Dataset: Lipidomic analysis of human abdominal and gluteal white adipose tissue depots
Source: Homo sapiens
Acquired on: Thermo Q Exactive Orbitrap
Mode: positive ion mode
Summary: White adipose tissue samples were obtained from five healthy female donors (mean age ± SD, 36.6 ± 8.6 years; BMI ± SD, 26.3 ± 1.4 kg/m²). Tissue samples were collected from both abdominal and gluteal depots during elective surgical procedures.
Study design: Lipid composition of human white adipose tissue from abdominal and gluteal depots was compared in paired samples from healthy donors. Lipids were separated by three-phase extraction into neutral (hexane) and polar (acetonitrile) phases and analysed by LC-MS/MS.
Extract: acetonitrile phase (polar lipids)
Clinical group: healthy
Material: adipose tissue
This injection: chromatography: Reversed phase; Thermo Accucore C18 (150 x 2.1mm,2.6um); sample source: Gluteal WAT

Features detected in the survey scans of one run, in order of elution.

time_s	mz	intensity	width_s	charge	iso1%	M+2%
197	392.2927	1.8e5	8	-	-	-
197	601.4413	1.3e5	30	-	-	-
197	334.3319	1.3e5	19	-	-	-
197	557.4147	1.2e5	43	-	-	-
197	412.3063	1.2e5	13	-	-	-
197	548.4529	1.1e5	11	-	-	-
197	513.3893	1.0e5	46	-	-	-
197	492.8856	9.6e4	123	-	-	-
197	447.9050	7.2e4	56	-	-	-
197	496.3802	7.1e4	13	-	-	-
197	477.3595	6.2e4	19	-	-	-
197	659.2878	5.5e4	22	-	-	-
197	401.1760	5.3e4	24	-	-	-
197	261.1121	5.0e4	54	-	-	-
200	400.1823	1.6e5	99	-	-	-
200	352.2467	1.4e5	72	-	-	-
200	583.3783	1.2e5	62	-	-	-
200	645.4677	1.2e5	51	2	65	-
200	535.9033	9.3e4	32	-	-	-
200	683.3683	8.2e4	67	-	-	-
200	429.2621	7.5e4	35	-	-	-
200	307.8575	5.2e4	88	-	-	-
200	460.2934	5.0e4	40	-	-	-
200	427.2462	4.8e4	16	-	-	-
203	430.3899	4.2e5	16	-	-	-
203	364.3424	3.6e5	16	-	-	-
205	454.2930	3.6e5	13	-	-	-
205	379.2531	3.4e5	182	-	-	-
205	558.4023	2.0e5	16	-	-	-
205	287.1489	1.2e5	27	-	-	-
208	731.4667	5.9e5	19	-	-	-
208	836.5051	5.1e5	13	1	53	-
208	583.4167	5.0e5	11	-	-	-
208	443.3355	3.7e5	11	-	-	-
208	253.2165	2.7e5	13	-	-	-
208	388.2551	1.8e5	35	-	-	-
210	756.4870	3.9e5	13	-	-	-
210	363.2286	1.8e5	27	-	-	-
210	371.3272	1.5e5	21	-	-	-
210	285.2426	1.3e5	24	-	-	-
210	260.1578	1.1e5	56	-	-	-
213	758.4955	3.7e5	8	-	-	-
213	760.5798	2.8e5	16	-	-	-
213	637.3067	2.7e5	64	1	31	-
213	422.3851	1.9e5	16	-	-	-
216	377.3269	5.3e5	24	-	-	-
216	257.1632	8.9e4	56	-	-	-
216	411.1730	7.4e4	62	-	-	-
216	304.8962	6.6e4	118	-	-	-
218	286.2745	5.1e5	11	-	-	-
218	337.2355	4.9e5	8	-	-	-
218	682.3649	3.4e5	113	1	41	-
218	360.3115	3.3e5	8	-	-	-
218	408.2310	1.7e5	348	-	-	-
218	332.2800	1.4e5	16	-	-	-
218	305.9129	1.2e5	195	-	-	-
218	390.3226	7.2e4	13	-	-	-
218	363.1723	5.7e4	16	-	-	-
218	456.2313	4.5e4	16	-	-	-
218	280.2358	4.3e4	19	-	-	-
221	526.3160	2.0e5	11	-	-	-
221	510.3568	1.9e5	27	-	-	-
221	376.3269	5.5e4	14	-	-	-
221	513.4194	5.0e4	65	-	-	-
224	378.3587	1.3e5	22	-	-	-
224	351.3309	1.1e5	22	-	-	-
224	536.3896	5.7e4	32	-	-	-
224	598.4451	5.3e4	35	-	-	-
224	557.4462	5.0e4	30	-	-	-
224	368.8228	4.6e4	22	-	-	-
227	464.3864	5.1e5	11	-	-	-
227	463.3797	4.3e5	11	-	-	-
227	370.4054	2.1e5	11	-	-	-
227	284.8705	1.6e5	275	-	-	-
227	450.3222	5.8e4	16	-	-	-
227	379.8571	5.2e4	32	-	-	-
227	311.8694	4.8e4	19	-	-	-
227	494.8310	4.4e4	46	-	-	-
229	506.3623	4.9e5	13	1	27	-
229	581.4006	1.8e5	27	1	53	-
229	362.8666	1.4e5	152	-	-	-
229	373.9007	7.0e4	107	-	-	-
229	477.0978	6.8e4	104	-	-	-
229	306.2434	6.4e4	73	-	-	-
229	499.8083	5.6e4	32	-	-	-
229	509.8766	5.0e4	40	-	-	-
229	291.1956	4.4e4	16	-	-	-
232	482.3623	5.6e5	13	1	27	-
232	547.3177	4.4e5	11	-	-	-
232	390.3135	1.9e5	11	-	-	-
232	311.2567	1.4e5	43	-	-	-
235	313.3665	1.2e5	385	-	-	-
235	338.3426	1.0e5	120	-	-	-
235	356.3534	7.2e4	86	-	-	-
235	644.4960	7.0e4	94	-	-	-
235	425.3675	5.7e4	43	-	-	-
235	345.2648	4.8e4	19	-	-	-
235	294.8612	4.8e4	38	-	-	-
237	418.3175	3.6e5	8	-	-	-
237	270.2799	3.4e5	13	-	-	-
